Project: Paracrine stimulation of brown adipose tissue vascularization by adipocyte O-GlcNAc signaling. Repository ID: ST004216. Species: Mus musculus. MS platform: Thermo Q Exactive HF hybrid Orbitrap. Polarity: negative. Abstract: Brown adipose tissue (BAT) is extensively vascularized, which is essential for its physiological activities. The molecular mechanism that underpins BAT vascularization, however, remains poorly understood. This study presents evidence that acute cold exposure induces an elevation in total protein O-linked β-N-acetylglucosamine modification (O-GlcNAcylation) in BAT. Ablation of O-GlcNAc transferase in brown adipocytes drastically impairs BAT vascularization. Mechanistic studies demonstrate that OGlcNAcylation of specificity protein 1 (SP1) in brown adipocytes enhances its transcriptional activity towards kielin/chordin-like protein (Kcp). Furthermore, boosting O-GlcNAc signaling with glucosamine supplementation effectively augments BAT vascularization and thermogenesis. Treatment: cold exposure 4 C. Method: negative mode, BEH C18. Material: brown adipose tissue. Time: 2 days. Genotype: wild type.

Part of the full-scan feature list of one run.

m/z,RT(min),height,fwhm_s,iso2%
681.2996,9.44,4.2e4,2,-
247.9788,9.44,3.4e4,17,-
152.9959,9.45,1.1e5,2,-
409.2359,9.45,6.9e4,3,-
241.0117,9.45,6.6e4,4,-
315.0484,9.45,3.4e4,3,-
590.2514,9.45,3.2e4,4,-
302.9838,9.45,2.6e4,8,-
654.3050,9.45,2.0e4,6,-
148.8244,9.46,2.4e5,3,-
483.2514,9.46,1.8e5,3,-
424.2468,9.46,1.2e5,3,-
921.4837,9.46,7.6e4,2,-
148.8263,9.46,6.7e4,3,-
149.0753,9.46,6.4e4,3,-
594.3047,9.46,4.3e4,3,-
469.2570,9.46,3.8e4,2,-
657.2992,9.46,3.0e4,2,-
149.0771,9.46,2.6e4,3,-
606.3046,9.46,1.6e4,5,-
191.0197,9.46,1.6e4,2,-
663.2774,9.47,2.6e5,3,-
100.9336,9.47,1.5e5,14,-
652.3265,9.47,1.4e5,3,-
582.2845,9.47,1.4e5,3,-
731.2659,9.47,5.3e4,2,-
144.9648,9.47,2.8e4,79,-
264.1602,9.47,2.6e4,11,-
496.3041,9.47,1.5e4,2,-
886.5561,9.47,1.4e4,25,-
459.2516,9.48,2.8e5,4,-
542.2492,9.48,2.0e5,3,-
566.2509,9.48,1.2e5,3,-
558.2842,9.48,1.2e5,2,-
628.3272,9.48,1.1e5,2,-
633.2984,9.48,4.3e4,2,-
384.2754,9.48,3.9e4,2,-
130.0690,9.48,3.8e4,2,-
634.2385,9.48,3.5e4,2,-
630.3041,9.48,3.4e4,4,-
